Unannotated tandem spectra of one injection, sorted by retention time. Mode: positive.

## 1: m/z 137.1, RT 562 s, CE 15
51.4 157
54.2 246
54.4 157
54.5 145
55.2 290
57.4 130
63.0 174
67.8 999
68.6 510
71.0 99
72.2 361
72.9 99
74.2 806
75.0 290
79.0 99
79.4 386
80.0 94
90.1 124
98.0 120
98.9 214
99.0 159
100.1 858
107.9 99
109.9 183
110.7 132
117.5 128
119.0 97
120.7 166
121.0 105
125.8 178
128.8 676
129.5 130
133.0 439
134.0 111
134.9 430
137.1 185

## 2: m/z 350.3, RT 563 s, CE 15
59.0 152
61.0 194
85.0 164
87.1 975
88.1 325
89.0 225
91.0 151
96.0 159
96.9 133
100.1 122
107.1 157
115.1 484
115.1 999
120.9 136
129.1 171
143.1 279
144.1 115
147.0 257
158.1 124
159.1 166
171.1 876
172.1 126
196.1 136
200.0 131
215.1 363
222.2 274
235.1 171
241.2 234
252.1 117
252.1 194
259.2 232
287.6 449
334.2 201
335.6 147
350.3 395
350.3 117

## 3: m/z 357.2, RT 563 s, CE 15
57.8 62
87.0 90
111.1 56
135.0 66
135.0 123
137.0 112
139.9 116
140.9 58
141.1 63
150.9 75
157.2 53
161.1 62
165.1 155
165.4 101
179.0 183
182.1 112
189.2 83
193.0 69
195.0 148
202.8 999
227.9 82
236.0 59
245.2 63
247.2 52
261.3 68
269.0 53
278.5 55
278.9 54
284.1 57
293.1 207
301.3 102
313.2 93
314.3 54
318.2 78
323.2 54
340.4 60

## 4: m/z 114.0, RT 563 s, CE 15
98.2 453
102.1 999

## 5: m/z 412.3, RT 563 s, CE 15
119.1 139
121.1 142
125.1 192
135.1 233
141.0 144
141.1 176
142.9 148
143.1 180
157.1 167
169.1 169
169.1 303
173.1 150
185.1 402
195.1 279
197.1 207
199.2 444
208.1 214
209.1 746
210.2 188
211.2 159
213.1 173
213.2 200
213.2 194
224.2 231
225.2 172
262.0 281
302.2 169
319.3 290
320.3 169
337.3 999
345.9 190
393.2 146
397.3 137
412.3 242
412.3 211
412.4 211

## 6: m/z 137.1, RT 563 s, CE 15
82.0 188
95.1 176
96.1 646
97.0 235
137.1 999

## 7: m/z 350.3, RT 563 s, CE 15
61.0 123
68.1 67
87.1 996
88.1 62
89.0 218
90.0 101
111.0 78
114.0 91
115.0 81
115.1 539
115.1 999
115.2 74
117.1 127
119.1 77
122.0 70
123.0 149
133.1 109
143.1 393
153.1 77
162.0 70
170.1 68
171.1 544
172.1 368
175.3 88
193.1 82
205.1 111
213.1 71
221.8 68
237.0 74
244.1 135
271.2 287
276.2 70
290.1 75
313.1 80
336.3 67
350.3 224

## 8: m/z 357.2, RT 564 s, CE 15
78.0 999
93.0 682
118.6 293
119.1 293
122.1 309
133.1 476
145.1 468
161.0 333
163.1 674
167.0 309
173.1 452
175.0 468
178.5 349
179.0 801
180.1 904
183.1 436
189.2 309
193.1 738
194.0 452
195.0 341
195.0 412
197.1 301
200.1 523
205.1 452
208.1 428
209.9 309
219.1 357
228.8 698
236.9 396
246.8 333
268.1 309
300.2 769
305.9 404
318.8 500
341.3 404
342.3 991

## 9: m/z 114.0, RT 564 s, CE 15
72.9 701
75.2 735
77.9 999

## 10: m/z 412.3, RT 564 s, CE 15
76.0 229
91.1 372
119.1 204
129.1 500
145.1 321
156.1 184
157.1 416
158.1 208
159.1 485
167.1 220
169.1 193
181.9 483
183.1 296
185.1 254
199.2 195
205.1 193
209.2 243
210.2 254
211.2 287
224.2 218
227.1 193
227.2 349
227.2 194
227.2 230
243.6 226
254.2 265
280.2 223
291.2 362
293.2 204
319.3 296
335.8 293
337.3 692
338.3 206
351.2 338
395.3 237
412.3 999

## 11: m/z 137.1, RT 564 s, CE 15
52.7 240
54.0 243
57.0 236
57.8 294
62.3 388
63.5 277
65.9 132
66.0 273
66.0 432
67.1 395
72.2 236
75.9 134
77.0 182
78.9 155
81.5 999
82.1 267
82.3 456
86.6 230
86.7 240
94.1 122
99.0 137
104.0 135
104.9 138
110.1 277
111.0 182
111.5 327
114.6 797
115.5 375
118.9 246
122.4 253
125.9 520
128.6 395
128.9 213
130.6 409
133.1 979
137.1 118

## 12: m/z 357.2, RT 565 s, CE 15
63.0 245
99.0 281
109.1 444
115.0 208
119.1 236
129.1 263
134.5 208
151.1 322
156.6 218
157.0 335
158.1 317
163.4 236
168.9 204
179.0 258
179.0 999
179.1 398
181.0 403
181.2 245
190.1 412
192.0 227
195.0 984
221.9 240
222.0 227
228.1 263
231.2 734
236.2 335
236.4 245
239.7 462
281.1 199
282.3 254
307.5 739
314.7 322
341.1 218
342.3 299
357.3 386
357.3 384

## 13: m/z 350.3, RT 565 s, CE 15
80.0 106
87.0 249
87.1 651
89.0 158
107.0 85
113.0 125
115.0 90
115.1 307
115.1 589
116.1 126
117.1 90
141.0 111
143.1 72
148.5 606
163.3 111
170.1 74
170.1 119
171.1 484
171.9 78
172.0 72
181.0 103
193.0 111
197.6 812
198.0 78
204.5 80
209.2 98
215.8 93
219.1 143
253.1 113
258.5 70
283.5 999
299.9 192
305.2 90
326.1 233
335.2 82
350.3 72

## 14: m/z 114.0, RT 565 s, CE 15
56.2 999
77.0 302
91.6 202

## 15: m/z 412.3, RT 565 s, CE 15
76.0 318
105.1 551
107.1 505
118.1 436
125.1 325
128.1 302
156.9 429
159.1 364
175.0 321
179.4 299
183.1 371
183.1 244
199.2 425
199.2 295
202.9 237
209.1 371
211.2 559
214.2 501
225.2 337
228.2 318
277.0 333
288.2 260
319.3 486
319.9 417
330.2 241
335.1 264
337.3 725
338.3 961
352.2 256
369.2 256
394.2 245
395.2 291
395.3 295
397.3 490
412.3 241
412.3 999

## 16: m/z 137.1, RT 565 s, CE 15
59.8 549
66.6 612
78.0 306
83.2 612
97.0 387
99.0 652
128.6 979
137.1 999

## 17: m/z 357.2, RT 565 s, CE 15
79.0 598
84.1 363
95.1 356
103.0 454
103.1 348
127.7 477
129.1 568
137.0 908
151.1 356
159.0 348
160.1 681
195.0 747
198.1 333
208.0 409
209.1 515
211.2 333
213.1 440
215.2 363
217.9 515
221.1 424
226.9 356
235.1 409
236.9 303
253.1 575
259.0 386
274.8 726
277.0 416
293.1 394
297.9 363
316.2 674
320.2 492
338.2 492
339.2 379
339.3 416
348.8 999
355.4 462

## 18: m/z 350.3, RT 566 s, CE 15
59.0 245
87.1 971
89.0 156
91.0 100
94.1 179
115.1 430
115.1 999
115.3 107
116.1 100
116.1 252
125.0 169
143.1 611
160.1 122
169.0 140
171.1 443
172.1 190
174.0 137
179.9 127
197.0 210
205.0 168
235.2 85
258.6 110
259.2 146
265.2 113
269.1 103
270.1 113
271.1 252
289.2 134
295.2 122
322.2 103
331.2 196
331.3 102
334.3 93
350.2 96
350.3 121
350.3 98

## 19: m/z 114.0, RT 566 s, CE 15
77.0 999

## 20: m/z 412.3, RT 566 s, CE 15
92.9 184
96.1 165
105.1 286
108.0 165
128.1 221
134.1 246
158.1 165
161.1 184
171.1 252
173.1 433
176.1 212
195.1 184
198.1 209
201.2 442
210.2 205
211.2 174
213.2 271
227.1 386
227.2 174
233.7 252
237.2 174
238.2 218
242.5 174
255.2 237
256.9 215
283.2 292
295.3 174
311.0 202
312.2 193
319.3 501
337.3 258
337.3 355
356.0 233
395.3 177
412.2 171
412.3 999

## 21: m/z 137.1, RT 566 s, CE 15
53.0 87
54.2 125
54.5 205
55.1 61
58.9 296
60.7 225
61.1 368
61.9 170
68.0 201
70.2 999
73.6 140
76.9 296
78.0 160
80.8 165
83.1 131
83.9 328
88.5 125
92.3 457
94.0 221
94.1 227
95.1 82
99.2 152
100.1 100
104.8 166
112.1 66
112.8 845
115.7 597
115.9 301
116.4 134
118.9 67
120.9 408
123.1 64
125.8 195
126.0 84
127.5 139
128.1 166

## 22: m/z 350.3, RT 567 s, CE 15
51.9 124
59.0 142
62.6 112
67.0 76
87.1 659
92.1 76
115.1 310
115.1 999
116.1 104
116.1 207
117.1 75
133.4 264
135.0 76
139.1 81
143.1 193
167.0 78
171.1 407
171.4 129
172.1 100
176.1 82
198.1 86
228.1 134
243.2 150
244.6 78
266.2 200
267.0 76
268.9 87
273.9 254
289.5 133
294.1 80
297.5 104
324.1 166
335.3 102
339.5 82
350.3 98
350.3 205

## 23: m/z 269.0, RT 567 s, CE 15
73.0 32
91.0 219
98.9 58
99.0 270
104.0 30
107.1 47
109.0 395
112.9 31
117.0 93
119.0 148
127.0 86
127.0 142
127.1 57
129.0 59
129.2 38
130.9 31
130.9 52
135.0 36
137.0 70
145.0 999
147.0 186
147.0 82
171.0 39
194.6 33
195.2 159
203.1 65
207.0 69
209.0 170
215.2 38
217.8 43
228.1 38
231.0 38
231.9 45
251.2 40
253.0 57
269.0 137

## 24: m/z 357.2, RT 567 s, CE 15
70.7 999
119.0 110
121.0 161
133.1 86
151.0 130
151.1 137
153.0 118
175.0 120
176.8 110
179.0 484
180.1 91
185.9 92
195.0 161
196.1 116
197.0 116
208.1 175
213.1 175
224.9 98
229.1 104
240.2 108
257.1 102
274.2 96
275.1 137
275.2 253
280.1 100
294.8 135
298.9 86
299.2 82
313.2 120
319.0 165
325.3 194
325.9 147
328.0 120
339.2 134
339.3 116
357.3 98

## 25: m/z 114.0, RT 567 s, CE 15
77.0 466
91.1 999

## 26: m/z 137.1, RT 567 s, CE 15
79.1 679
94.0 735
112.1 999
119.0 659
122.1 377

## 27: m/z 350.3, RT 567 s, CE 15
59.0 227
87.1 755
87.1 261
88.1 80
92.4 82
110.1 68
115.1 316
115.1 999
115.3 75
116.1 94
117.1 84
121.0 84
131.1 100
133.1 74
137.1 99
143.1 113
143.1 84
148.1 66
152.6 117
171.1 452
172.1 150
208.6 88
223.1 76
225.1 94
250.9 72
251.0 135
253.1 82
276.1 84
278.0 106
309.0 69
311.2 116
333.3 77
344.2 70
350.2 101
350.3 196
350.3 82

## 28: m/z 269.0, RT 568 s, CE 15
81.0 66
91.0 139
91.1 53
95.1 63
98.9 72
99.0 53
100.9 38
109.0 37
109.0 628
117.0 233
119.0 43
127.0 232
127.1 41
129.0 100
143.0 34
145.0 999
145.2 32
147.0 546
151.0 38
158.1 62
181.0 40
190.0 34
193.1 49
195.0 91
197.1 41
198.1 34
207.0 89
209.0 121
209.1 62
209.1 45
212.5 37
226.7 52
227.1 33
229.9 64
253.1 35
253.2 37

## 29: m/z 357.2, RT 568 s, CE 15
82.1 687
93.1 252
97.1 295
106.0 349
116.1 736
119.0 398
121.0 682
129.1 360
135.1 288
142.1 263
170.9 290
171.1 317
174.9 349
177.1 591
179.0 999
180.0 279
183.2 381
185.0 317
195.0 519
198.1 295
199.9 580
220.1 301
222.1 467
232.9 370
233.9 328
239.1 311
252.9 295
275.2 306
295.1 301
298.7 258
319.0 301
319.2 467
320.1 381
338.2 398
339.1 279
339.3 285

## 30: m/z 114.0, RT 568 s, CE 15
76.8 241
77.0 999

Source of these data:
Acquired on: Waters SYNAPT G2-S
